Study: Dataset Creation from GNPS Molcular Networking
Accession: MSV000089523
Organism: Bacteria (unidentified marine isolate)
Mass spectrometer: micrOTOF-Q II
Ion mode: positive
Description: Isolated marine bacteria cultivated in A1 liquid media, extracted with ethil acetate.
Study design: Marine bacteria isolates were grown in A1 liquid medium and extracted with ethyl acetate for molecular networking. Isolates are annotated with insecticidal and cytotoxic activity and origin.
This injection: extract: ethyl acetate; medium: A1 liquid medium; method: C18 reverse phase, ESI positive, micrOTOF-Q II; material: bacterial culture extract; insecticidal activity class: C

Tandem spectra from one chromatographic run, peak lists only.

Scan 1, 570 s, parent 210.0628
**Dominant, over 20%** 91.050 97.033 98.062 103.051 105.063 112.049 114.085 115.056 116.045 117.058 121.069 126.044 129.058 140.047 141.058 148.070 168.049 193.110
**Intermediate, 5 to 20%** 95.027 104.073 107.060 108.079 109.004 110.039 120.080 123.002 127.055 130.067 132.054 137.053 139.063 150.029 155.150 163.128 183.138 192.034

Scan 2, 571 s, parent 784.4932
**Dominant, over 20%** 767.475 768.465 784.489
**Intermediate, 5 to 20%** 278.088 414.322 441.282 487.151 573.351 621.090 769.304 769.451
**Minor, up to 5%** 111.076 267.143 300.123 312.139 315.123 316.100 318.166 329.125 356.148 380.102 381.156 408.142 413.159 419.182 421.239 435.161 465.182 469.092 477.187 505.158 512.432 519.381 679.425 753.333 768.754

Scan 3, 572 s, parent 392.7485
**Dominant, over 20%** 105.028 253.160 259.173 263.076 289.130 301.099 303.069 328.115 345.065 359.142 363.076 375.126 375.244 391.199
**Intermediate, 5 to 20%** 121.064 128.113 148.094 150.082 222.973 268.136 269.047 275.138 294.073 302.159 313.158 314.188 322.097 325.125 327.084 330.202 331.094 337.166 346.165 374.031 376.179 377.132

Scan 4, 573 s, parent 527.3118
**Dominant, over 20%** 525.296 527.308
**Intermediate, 5 to 20%** 108.046 320.164 408.251 410.272 411.275
**Minor, up to 5%** 105.078 122.108 262.123 264.101 269.073 284.134 305.100 308.130 311.222 312.138 315.131 316.108 318.146 326.235 336.128 348.129 360.659 366.221 380.288 385.156 386.204 392.256 394.253 476.222 481.154 493.075 493.197 508.202 509.271

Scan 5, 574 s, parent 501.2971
**Dominant, over 20%** 499.280 501.292
**Intermediate, 5 to 20%** 329.119 337.104 439.220 449.184 482.275 483.335 486.236
**Minor, up to 5%** 108.077 110.074 119.085 121.078 126.086 132.100 137.055 139.123 236.933 255.194 272.093 283.117 285.219 299.114 328.162 340.134 345.167 368.202 381.130 395.221 409.113 412.236 416.188 440.238 446.164 464.133 484.113

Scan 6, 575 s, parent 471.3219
**Dominant, over 20%** 93.055 99.060 107.063 109.095 145.090 152.063 161.046 220.133 278.092 283.205 317.129 318.086 324.166 329.141 335.152 339.140 350.048 353.147 357.145 358.107 358.241 382.262 395.161 405.205 412.272 413.264 427.154 437.257 439.192 452.287 453.247 454.157 455.208 456.243 468.284 469.265

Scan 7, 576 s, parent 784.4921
**Dominant, over 20%** 138.050 267.244 285.004 294.071 295.078 305.063 378.142 427.672 428.213 487.142 586.188 633.201 767.452 769.496 784.489
**Intermediate, 5 to 20%** 132.078 181.052 272.089 300.119 310.208 339.202 349.095 362.195 382.052 383.053 390.100 390.255 401.183 402.245 403.150 411.221 481.120 498.225 536.175 634.263 754.286

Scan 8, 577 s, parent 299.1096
**Dominant, over 20%** 281.099 297.154 299.109
**Intermediate, 5 to 20%** 105.063 120.076 132.069 272.176 279.144 280.161 282.091
**Minor, up to 5%** 89.044 91.049 94.070 99.033 103.049 107.035 109.049 115.047 117.061 123.051 134.093 137.040 140.044 151.044 154.094 157.133 255.163 258.129 266.200 267.095 269.101 273.166 284.141 287.096 290.158 297.276

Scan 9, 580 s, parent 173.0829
**Dominant, over 20%** 92.020 104.052 107.045 112.028 131.058 132.059
**Intermediate, 5 to 20%** 107.136 118.064

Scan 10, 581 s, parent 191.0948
**Dominant, over 20%** 90.037 92.025 93.057 95.040 102.026 103.056 106.060 108.077 110.081 115.051 116.059 117.050 127.048 131.080 134.061 142.067 144.074 175.087
**Intermediate, 5 to 20%** 114.964 118.069 119.104 121.035 122.074

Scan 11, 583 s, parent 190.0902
**Dominant, over 20%** 90.033 91.042 103.052 115.050 117.060 118.062 127.049 131.059 132.081 134.063
**Intermediate, 5 to 20%** 89.036 92.066 93.047 102.057 105.076 106.085 116.058 119.064 120.039 124.045 128.065 130.065 144.066 144.855 146.056 155.066 171.981

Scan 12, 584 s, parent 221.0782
**Dominant, over 20%** 105.059 115.053 116.054 139.051 140.046 141.056 192.066
**Intermediate, 5 to 20%** 89.037 91.049 92.050 96.041 97.009 104.051 107.055 108.069 113.036 114.039 117.072 118.044 119.081 128.062 130.068 134.089 135.094 142.124 146.098 165.060 166.065 167.059 168.063 169.074 193.088 219.106
**Minor, up to 5%** 110.059 137.858
